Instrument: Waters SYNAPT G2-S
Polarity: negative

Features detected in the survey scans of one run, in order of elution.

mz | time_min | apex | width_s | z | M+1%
712.748 | 10.43 | 2.5e2 | 20 | - | -
664.824 | 10.43 | 2.2e2 | 20 | - | -
212.911 | 10.49 | 6.8e2 | 73 | - | -
678.800 | 10.49 | 6.6e2 | 117 | - | -
183.011 | 10.49 | 4.2e2 | 23 | - | -
690.828 | 10.49 | 3.6e2 | 44 | - | -
364.858 | 10.49 | 3.3e2 | 56 | - | -
490.811 | 10.49 | 3.3e2 | 20 | - | -
596.839 | 10.49 | 3.1e2 | 68 | - | -
680.799 | 10.49 | 2.8e2 | 64 | - | -
198.864 | 10.49 | 2.7e2 | 79 | - | -
239.066 | 10.49 | 2.5e2 | 112 | - | -
364.869 | 10.49 | 2.4e2 | 48 | - | -
149.995 | 10.49 | 2.4e2 | 81 | - | -
758.815 | 10.49 | 2.3e2 | 28 | - | -
277.065 | 10.49 | 1.6e2 | 25 | - | -
365.139 | 10.55 | 5.6e2 | 53 | - | -
730.814 | 10.55 | 3.4e2 | 33 | - | -
272.881 | 10.55 | 2.2e2 | 76 | - | -
265.937 | 10.55 | 1.9e2 | 68 | - | -
840.710 | 10.55 | 1.7e2 | 28 | - | -
674.853 | 10.55 | 1.6e2 | 28 | - | -
432.844 | 10.63 | 4.2e2 | 44 | - | -
746.790 | 10.63 | 3.8e2 | 48 | - | -
738.752 | 10.63 | 2.6e2 | 56 | - | -
668.751 | 10.63 | 2.0e2 | 31 | - | -
827.697 | 10.63 | 1.9e2 | 23 | - | -
409.309 | 10.68 | 1.4e3 | 16 | - | -
746.783 | 10.68 | 5.2e2 | 41 | - | -
237.944 | 10.68 | 3.7e2 | 213 | - | -
308.917 | 10.68 | 3.6e2 | 44 | - | -
586.802 | 10.68 | 2.8e2 | 64 | - | -
146.923 | 10.68 | 2.4e2 | 31 | - | -
796.698 | 10.68 | 2.2e2 | 48 | - | -
694.765 | 10.76 | 1.2e2 | 20 | - | -
460.866 | 10.82 | 2.8e2 | 23 | - | -
689.833 | 10.82 | 2.1e2 | 53 | - | -
754.726 | 10.82 | 2.0e2 | 56 | - | -
195.050 | 10.82 | 1.6e2 | 36 | - | -
263.960 | 10.82 | 1.5e2 | 41 | - | -
638.815 | 10.90 | 5.1e2 | 84 | - | -
788.747 | 10.90 | 4.4e2 | 36 | - | -
706.796 | 10.90 | 4.2e2 | 40 | - | -
758.821 | 10.90 | 3.5e2 | 44 | - | -
830.757 | 10.90 | 3.2e2 | 36 | - | -
181.975 | 10.90 | 1.9e2 | 48 | - | -
197.991 | 10.90 | 1.6e2 | 28 | - | -
578.775 | 10.90 | 1.6e2 | 15 | - | -
233.154 | 10.90 | 1.3e2 | 28 | - | -
128.034 | 10.90 | 1.3e2 | 35 | - | -
816.771 | 10.96 | 3.2e2 | 109 | - | -
714.760 | 10.96 | 2.1e2 | 31 | - | -
278.970 | 10.96 | 1.4e2 | 41 | - | -
512.922 | 10.96 | 1.3e2 | 40 | - | -
740.841 | 11.01 | 6.4e2 | 53 | - | -
656.883 | 11.01 | 3.8e2 | 44 | - | -
213.037 | 11.01 | 2.8e2 | 89 | - | -
121.029 | 11.01 | 2.7e2 | 28 | - | -
664.824 | 11.01 | 1.3e2 | 61 | - | -
804.745 | 11.09 | 5.4e2 | 25 | - | -
814.771 | 11.09 | 4.6e2 | 48 | - | -
246.037 | 11.09 | 3.8e2 | 53 | - | -
510.877 | 11.09 | 3.4e2 | 53 | - | -
558.804 | 11.09 | 3.0e2 | 23 | - | -
137.024 | 11.09 | 2.4e2 | 49 | - | -
422.825 | 11.09 | 1.3e2 | 28 | - | -
808.829 | 11.15 | 5.8e2 | 31 | - | -
486.874 | 11.15 | 2.0e2 | 36 | - | -
768.700 | 11.15 | 1.8e2 | 68 | - | -
392.874 | 11.15 | 1.6e2 | 36 | - | -
213.040 | 11.15 | 1.6e2 | 33 | - | -
842.772 | 11.23 | 3.1e2 | 56 | - | -
491.359 | 11.23 | 2.9e2 | 81 | - | -
183.011 | 11.23 | 2.4e2 | 44 | - | -
724.870 | 11.23 | 2.1e2 | 31 | - | -
813.713 | 11.23 | 1.7e2 | 31 | - | -
838.693 | 11.23 | 1.5e2 | 41 | - | -
102.932 | 11.29 | 4.0e2 | 56 | - | -
705.807 | 11.29 | 3.1e2 | 36 | - | -
570.826 | 11.29 | 2.7e2 | 76 | - | -
528.850 | 11.29 | 2.6e2 | 137 | - | -
114.934 | 11.29 | 1.8e2 | 28 | - | -
280.899 | 11.37 | 4.3e2 | 53 | - | -
349.897 | 11.37 | 2.6e2 | 36 | - | -
846.736 | 11.37 | 2.3e2 | 28 | - | -
146.938 | 11.37 | 1.9e2 | 77 | - | -
145.050 | 11.37 | 1.9e2 | 28 | - | -
574.770 | 11.37 | 1.8e2 | 36 | - | -
846.718 | 11.42 | 4.7e2 | 71 | - | -
538.886 | 11.42 | 3.6e2 | 69 | - | -
832.747 | 11.42 | 2.7e2 | 136 | - | -
721.779 | 11.42 | 2.5e2 | 28 | - | -
294.181 | 11.42 | 1.8e2 | 80 | - | -
831.758 | 11.42 | 1.2e2 | 28 | - | -
390.878 | 11.48 | 6.0e2 | 107 | - | -
170.944 | 11.48 | 5.2e2 | 140 | - | -
220.954 | 11.48 | 3.4e2 | 40 | - | -
774.783 | 11.48 | 3.1e2 | 25 | - | -
386.937 | 11.48 | 2.4e2 | 43 | - | -
578.781 | 11.48 | 1.9e2 | 33 | - | -
754.720 | 11.48 | 1.6e2 | 44 | - | -
167.032 | 11.48 | 1.6e2 | 81 | - | -
341.002 | 11.48 | 1.3e2 | 23 | - | -
381.230 | 11.56 | 8.4e2 | 44 | - | -
622.841 | 11.56 | 5.6e2 | 25 | - | -
516.812 | 11.56 | 2.9e2 | 72 | - | -
560.799 | 11.56 | 2.7e2 | 84 | - | -
773.791 | 11.56 | 2.6e2 | 97 | - | -
836.761 | 11.56 | 2.1e2 | 36 | - | -
764.748 | 11.56 | 1.7e2 | 36 | - | -
568.825 | 11.62 | 1.2e3 | 44 | - | -
157.012 | 11.62 | 7.6e2 | 191 | - | -
726.724 | 11.62 | 3.6e2 | 31 | - | -
789.765 | 11.62 | 2.8e2 | 72 | - | -
233.970 | 11.62 | 2.0e2 | 31 | - | -
714.745 | 11.62 | 1.8e2 | 44 | - | -
410.859 | 11.62 | 1.7e2 | 28 | - | -
275.024 | 11.62 | 1.1e2 | 23 | - | -
668.763 | 11.70 | 3.8e2 | 51 | - | -
848.762 | 11.70 | 2.5e2 | 31 | - | -
292.986 | 11.75 | 4.3e2 | 76 | - | -
738.749 | 11.75 | 3.8e2 | 135 | - | -
220.954 | 11.75 | 3.3e2 | 76 | - | -
364.870 | 11.75 | 2.8e2 | 20 | - | -
626.794 | 11.83 | 5.2e2 | 40 | - | -
249.965 | 11.83 | 4.6e2 | 36 | - | -
822.755 | 11.83 | 2.6e2 | 49 | - | -
831.749 | 11.83 | 1.8e2 | 20 | - | -
178.051 | 11.89 | 1.4e3 | 244 | - | -
780.732 | 11.89 | 6.1e2 | 20 | - | -
213.016 | 11.89 | 4.5e2 | 28 | - | -
138.020 | 11.89 | 3.8e2 | 28 | - | -
187.097 | 11.89 | 3.2e2 | 105 | - | -
323.167 | 11.89 | 3.0e2 | 25 | - | -
574.776 | 11.89 | 2.1e2 | 28 | - | -
705.797 | 11.89 | 1.9e2 | 28 | - | -
832.758 | 11.89 | 1.6e2 | 43 | - | -
784.746 | 11.89 | 1.3e2 | 43 | - | -
453.925 | 11.95 | 2.8e2 | 44 | - | -
224.998 | 11.95 | 2.3e2 | 104 | - | -
185.006 | 11.95 | 2.3e2 | 104 | - | -
825.806 | 11.95 | 1.8e2 | 44 | - | -
810.682 | 11.95 | 1.6e2 | 76 | - | -
151.011 | 11.95 | 1.6e2 | 28 | - | -
428.961 | 11.95 | 1.2e2 | 33 | - | -
840.758 | 12.03 | 3.9e2 | 33 | - | -
654.789 | 12.03 | 3.3e2 | 105 | - | -
142.996 | 12.03 | 2.7e2 | 92 | - | -
213.037 | 12.03 | 2.5e2 | 112 | - | -
730.726 | 12.03 | 2.1e2 | 28 | - | -
836.698 | 12.03 | 2.0e2 | 36 | - | -
754.733 | 12.03 | 1.2e2 | 31 | - | -
747.794 | 12.03 | 1.1e2 | 23 | - | -
195.051 | 12.03 | 1.1e2 | 25 | - | -
596.841 | 12.08 | 2.0e2 | 28 | - | -
658.736 | 12.08 | 1.9e2 | 51 | - | -
389.160 | 12.16 | 4.3e2 | 36 | - | -
544.826 | 12.16 | 3.7e2 | 69 | - | -
402.910 | 12.16 | 3.5e2 | 23 | - | -
318.952 | 12.16 | 2.4e2 | 61 | - | -
642.769 | 12.16 | 1.7e2 | 20 | - | -
680.802 | 12.22 | 3.0e2 | 56 | - | -
392.878 | 12.22 | 2.9e2 | 41 | - | -
356.159 | 12.22 | 2.2e2 | 64 | - | -
237.035 | 12.22 | 2.1e2 | 40 | - | -
840.734 | 12.22 | 1.6e2 | 41 | - | -
179.055 | 12.30 | 3.4e2 | 51 | - | -
265.937 | 12.30 | 3.2e2 | 51 | - | -
705.812 | 12.30 | 2.9e2 | 40 | - | -
752.724 | 12.30 | 2.8e2 | 104 | - | -
263.960 | 12.30 | 2.2e2 | 87 | - | -
847.721 | 12.30 | 1.9e2 | 25 | - | -
365.883 | 12.30 | 1.5e2 | 36 | - | -
172.942 | 12.30 | 1.4e2 | 36 | - | -
673.855 | 12.30 | 1.2e2 | 40 | - | -
830.745 | 12.36 | 4.8e2 | 31 | - | -
724.869 | 12.36 | 1.8e2 | 56 | - | -
822.720 | 12.41 | 3.4e2 | 48 | - | -
764.803 | 12.41 | 1.7e2 | 36 | - | -
128.960 | 12.49 | 7.4e2 | 48 | - | -
638.820 | 12.49 | 4.1e2 | 43 | - | -
121.030 | 12.49 | 3.2e2 | 60 | - | -
491.354 | 12.49 | 2.7e2 | 64 | - | -
502.848 | 12.49 | 2.5e2 | 72 | - | -
798.801 | 12.49 | 2.1e2 | 28 | - | -
128.036 | 12.49 | 2.0e2 | 128 | - | -
136.040 | 12.49 | 1.7e2 | 36 | - | -
820.707 | 12.55 | 6.3e2 | 36 | - | -
798.714 | 12.55 | 2.8e2 | 33 | - | -
144.045 | 12.55 | 2.5e2 | 64 | - | -
135.971 | 12.55 | 1.4e2 | 28 | - | -
826.721 | 12.55 | 1.4e2 | 51 | - | -
254.905 | 12.63 | 5.4e2 | 71 | - | -
642.762 | 12.63 | 3.2e2 | 79 | - | -
170.945 | 12.69 | 4.5e2 | 60 | - | -
678.804 | 12.69 | 4.3e2 | 23 | - | -
516.812 | 12.69 | 4.0e2 | 28 | - | -
138.021 | 12.69 | 3.0e2 | 36 | - | -
338.866 | 12.69 | 2.8e2 | 48 | - | -
239.067 | 12.69 | 2.7e2 | 64 | - | -
265.951 | 12.69 | 2.6e2 | 109 | - | -
197.962 | 12.69 | 2.6e2 | 25 | - | -
279.163 | 12.77 | 1.0e3 | 28 | - | -
213.015 | 12.77 | 7.9e2 | 152 | - | -
351.221 | 12.77 | 5.9e2 | 45 | - | -
425.256 | 12.77 | 5.2e2 | 43 | - | -
806.721 | 12.77 | 3.0e2 | 41 | - | -
714.746 | 12.77 | 2.0e2 | 36 | - | -
770.706 | 12.77 | 1.4e2 | 25 | - | -
321.210 | 12.82 | 1.1e3 | 36 | 1 | 27
836.688 | 12.82 | 3.4e2 | 71 | - | -
395.130 | 12.82 | 3.4e2 | 28 | - | -
531.104 | 12.82 | 3.2e2 | 36 | - | -
599.090 | 12.82 | 2.4e2 | 41 | - | -
379.155 | 12.88 | 1.7e3 | 51 | 1 | 33
447.143 | 12.88 | 3.6e2 | 45 | - | -
337.205 | 12.88 | 3.1e2 | 36 | - | -
314.023 | 12.88 | 1.8e2 | 36 | - | -
349.011 | 12.88 | 1.3e2 | 20 | - | -
271.064 | 12.96 | 3.9e2 | 109 | - | -
574.773 | 12.96 | 2.1e2 | 68 | - | -
209.079 | 13.02 | 4.7e2 | 21 | - | -
196.024 | 13.02 | 4.4e2 | 64 | - | -
165.042 | 13.02 | 3.4e2 | 84 | - | -
726.724 | 13.02 | 2.8e2 | 45 | - | -
307.194 | 13.02 | 2.4e2 | 116 | - | -
781.740 | 13.02 | 2.4e2 | 40 | - | -
180.923 | 13.02 | 2.1e2 | 36 | - | -
246.038 | 13.10 | 4.2e2 | 104 | - | -
434.853 | 13.10 | 2.9e2 | 56 | - | -
728.723 | 13.10 | 1.9e2 | 64 | - | -
240.929 | 13.15 | 4.4e2 | 48 | - | -
183.012 | 13.15 | 3.8e2 | 68 | - | -
798.795 | 13.15 | 3.2e2 | 16 | - | -
265.948 | 13.15 | 3.0e2 | 28 | - | -
256.902 | 13.15 | 2.6e2 | 97 | - | -
206.897 | 13.15 | 1.5e2 | 41 | - | -
584.803 | 13.23 | 1.3e3 | 23 | - | -
129.976 | 13.23 | 1.2e3 | 40 | - | -
280.907 | 13.23 | 8.0e2 | 127 | - | -
748.782 | 13.23 | 6.3e2 | 16 | - | -
668.768 | 13.23 | 6.3e2 | 28 | - | -
516.819 | 13.23 | 6.1e2 | 23 | - | -
654.791 | 13.23 | 6.0e2 | 28 | - | -
637.827 | 13.23 | 4.9e2 | 64 | - | -
364.868 | 13.23 | 4.7e2 | 28 | - | -
485.873 | 13.23 | 4.5e2 | 20 | - | -
250.146 | 13.23 | 4.1e2 | 32 | - | -
544.821 | 13.23 | 3.8e2 | 33 | - | -
752.721 | 13.23 | 3.5e2 | 23 | - | -
796.708 | 13.23 | 3.1e2 | 40 | - | -
515.129 | 13.23 | 2.8e2 | 48 | - | -
838.693 | 13.23 | 2.3e2 | 88 | - | -
512.920 | 13.23 | 1.8e2 | 28 | - | -
790.767 | 13.29 | 1.2e3 | 15 | - | -
841.784 | 13.29 | 1.1e3 | 15 | - | -
432.855 | 13.29 | 1.1e3 | 60 | - | -
526.854 | 13.29 | 1.0e3 | 33 | - | -
334.920 | 13.29 | 9.4e2 | 15 | - | -
736.751 | 13.29 | 9.1e2 | 28 | - | -
458.865 | 13.29 | 8.7e2 | 20 | - | -
638.816 | 13.29 | 7.5e2 | 20 | - | -
474.839 | 13.29 | 7.2e2 | 33 | - | -
418.881 | 13.29 | 6.8e2 | 15 | - | -
820.713 | 13.29 | 6.7e2 | 20 | - | -
266.933 | 13.29 | 5.2e2 | 28 | - | -
401.912 | 13.29 | 5.1e2 | 43 | - | -
558.801 | 13.29 | 4.9e2 | 48 | - | -
324.891 | 13.29 | 4.5e2 | 43 | - | -
406.854 | 13.29 | 4.3e2 | 84 | - | -
333.925 | 13.29 | 4.2e2 | 28 | - | -
349.912 | 13.29 | 4.0e2 | 23 | - | -
780.777 | 13.29 | 3.8e2 | 15 | - | -
469.283 | 13.29 | 3.0e2 | 20 | - | -
518.817 | 13.29 | 2.7e2 | 48 | - | -
297.152 | 13.29 | 2.1e2 | 24 | - | -
132.900 | 13.35 | 1.8e2 | 28 | - | -
132.868 | 13.49 | 1.6e3 | 16 | - | -
288.619 | 13.49 | 1.6e3 | 16 | - | -
157.931 | 13.49 | 1.2e3 | 24 | - | -
149.994 | 13.49 | 7.9e2 | 43 | - | -
135.971 | 13.49 | 6.2e2 | 16 | - | -
324.862 | 13.49 | 5.9e2 | 16 | - | -
136.863 | 13.49 | 5.5e2 | 25 | - | -
164.927 | 13.57 | 1.2e3 | 16 | - | -
280.622 | 13.57 | 1.1e3 | 13 | - | -
184.877 | 13.57 | 1.1e3 | 13 | - | -
168.989 | 13.57 | 9.0e2 | 28 | - | -
224.062 | 13.62 | 1.7e3 | 20 | 2 | 14
240.910 | 13.62 | 7.4e2 | 44 | - | -
148.900 | 13.62 | 4.2e2 | 44 | - | -
307.855 | 13.70 | 1.4e3 | 36 | - | -
150.916 | 13.70 | 1.4e3 | 44 | - | -
291.883 | 13.70 | 8.8e2 | 33 | - | -
323.855 | 13.70 | 6.2e2 | 48 | - | -
166.910 | 13.70 | 5.8e2 | 40 | - | -
206.972 | 13.70 | 5.4e2 | 36 | - | -
443.830 | 13.70 | 4.2e2 | 36 | - | -
339.827 | 13.70 | 4.0e2 | 28 | - | -
193.918 | 13.70 | 3.8e2 | 44 | - | -
279.857 | 13.70 | 3.6e2 | 51 | - | -
375.843 | 13.70 | 3.3e2 | 20 | - | -
221.838 | 13.70 | 3.3e2 | 36 | - | -
489.826 | 13.70 | 3.2e2 | 28 | - | -
258.915 | 13.70 | 3.2e2 | 56 | - | -
311.833 | 13.70 | 2.9e2 | 28 | - | -
149.928 | 13.70 | 2.8e2 | 36 | - | -
411.791 | 13.70 | 2.7e2 | 16 | - | -
199.941 | 13.70 | 2.3e2 | 43 | - | -
263.866 | 13.76 | 1.1e3 | 16 | - | -
149.908 | 13.76 | 9.9e2 | 60 | - | -
135.902 | 13.76 | 7.9e2 | 28 | - | -
218.868 | 13.76 | 7.8e2 | 23 | - | -
350.858 | 13.76 | 7.1e2 | 28 | - | -
427.857 | 13.76 | 5.2e2 | 28 | - | -
217.861 | 13.76 | 5.2e2 | 24 | - | -
191.936 | 13.76 | 4.9e2 | 20 | - | -
391.843 | 13.76 | 4.3e2 | 28 | - | -
469.780 | 13.76 | 4.3e2 | 15 | - | -
556.810 | 13.76 | 4.0e2 | 24 | - | -
475.800 | 13.76 | 3.9e2 | 20 | - | -
437.845 | 13.76 | 2.6e2 | 36 | - | -
309.856 | 13.76 | 2.5e2 | 28 | - | -
508.769 | 13.76 | 2.4e2 | 41 | - | -
537.766 | 13.76 | 2.0e2 | 39 | - | -
137.899 | 13.76 | 1.8e2 | 51 | - | -
424.816 | 13.82 | 1.7e3 | 36 | 1 | 19
143.935 | 13.82 | 8.8e2 | 28 | - | -
211.908 | 13.82 | 7.9e2 | 48 | - | -
117.936 | 13.82 | 6.8e2 | 33 | - | -
329.871 | 13.82 | 6.6e2 | 43 | - | -
163.941 | 13.82 | 6.3e2 | 44 | - | -
294.830 | 13.82 | 5.9e2 | 44 | 1 | 32
395.781 | 13.82 | 5.6e2 | 15 | - | -
482.811 | 13.82 | 5.0e2 | 28 | - | -
278.853 | 13.82 | 4.8e2 | 31 | - | -
459.830 | 13.82 | 4.7e2 | 44 | - | -
225.896 | 13.82 | 4.6e2 | 31 | - | -
185.884 | 13.82 | 4.2e2 | 36 | - | -
456.788 | 13.82 | 4.0e2 | 23 | - | -
178.977 | 13.82 | 4.0e2 | 28 | - | -
307.889 | 13.82 | 3.9e2 | 20 | - | -
354.833 | 13.82 | 3.8e2 | 20 | - | -
605.755 | 13.82 | 3.6e2 | 24 | - | -
421.837 | 13.82 | 3.6e2 | 16 | - | -
452.813 | 13.82 | 3.5e2 | 23 | - | -
388.799 | 13.82 | 3.4e2 | 24 | - | -
394.891 | 13.82 | 3.4e2 | 41 | - | -
439.885 | 13.82 | 3.3e2 | 43 | - | -
233.933 | 13.82 | 3.0e2 | 33 | - | -
247.893 | 13.82 | 2.7e2 | 28 | - | -
634.759 | 13.82 | 2.6e2 | 39 | - | -
531.756 | 13.82 | 2.5e2 | 44 | - | -
592.729 | 13.82 | 2.4e2 | 20 | - | -
346.802 | 13.82 | 2.4e2 | 36 | - | -
659.708 | 13.82 | 2.3e2 | 43 | - | -
401.832 | 13.82 | 2.3e2 | 59 | - | -
245.879 | 13.82 | 2.0e2 | 24 | - | -
492.802 | 13.90 | 7.8e2 | 33 | - | -
237.908 | 13.90 | 6.9e2 | 39 | - | -
375.877 | 13.90 | 6.4e2 | 72 | - | -
556.817 | 13.90 | 4.8e2 | 35 | - | -
595.698 | 13.90 | 4.6e2 | 20 | - | -
418.844 | 13.90 | 3.9e2 | 35 | - | -
290.885 | 13.90 | 3.9e2 | 44 | - | -
463.767 | 13.90 | 3.8e2 | 24 | - | -
428.794 | 13.90 | 3.8e2 | 48 | - | -
495.737 | 13.90 | 3.0e2 | 28 | - | -
244.879 | 13.90 | 2.6e2 | 52 | - | -
335.887 | 13.90 | 2.2e2 | 24 | - | -
427.752 | 13.90 | 2.0e2 | 23 | - | -
147.935 | 13.90 | 2.0e2 | 39 | - | -
245.872 | 13.90 | 1.9e2 | 28 | - | -
542.780 | 13.90 | 1.9e2 | 21 | - | -
167.918 | 13.95 | 1.1e3 | 48 | - | -
488.828 | 13.95 | 8.7e2 | 33 | - | -
161.926 | 13.95 | 6.3e2 | 39 | - | -
359.872 | 13.95 | 6.0e2 | 24 | - | -
550.797 | 13.95 | 4.6e2 | 35 | - | -
624.800 | 13.95 | 4.5e2 | 24 | - | -
229.874 | 13.95 | 4.4e2 | 31 | - | -
152.923 | 13.95 | 4.3e2 | 35 | - | -
162.933 | 13.95 | 3.6e2 | 31 | - | -
582.774 | 13.95 | 3.3e2 | 23 | - | -
422.822 | 13.95 | 3.0e2 | 39 | - | -
618.784 | 13.95 | 3.0e2 | 48 | - | -
506.771 | 13.95 | 2.5e2 | 31 | - | -
197.902 | 13.95 | 2.1e2 | 36 | - | -
229.912 | 13.95 | 1.9e2 | 35 | - | -
303.912 | 13.95 | 1.6e2 | 20 | - | -
234.861 | 13.95 | 1.6e2 | 20 | - | -
438.783 | 13.95 | 1.5e2 | 24 | - | -
534.840 | 13.95 | 1.5e2 | 48 | - | -
407.847 | 14.03 | 7.1e2 | 31 | - | -
297.900 | 14.03 | 6.4e2 | 60 | - | -
443.864 | 14.03 | 4.5e2 | 64 | - | -
153.920 | 14.03 | 3.0e2 | 20 | - | -
272.883 | 14.03 | 2.8e2 | 36 | - | -
357.868 | 14.03 | 2.6e2 | 35 | - | -
244.885 | 14.03 | 1.9e2 | 24 | - | -
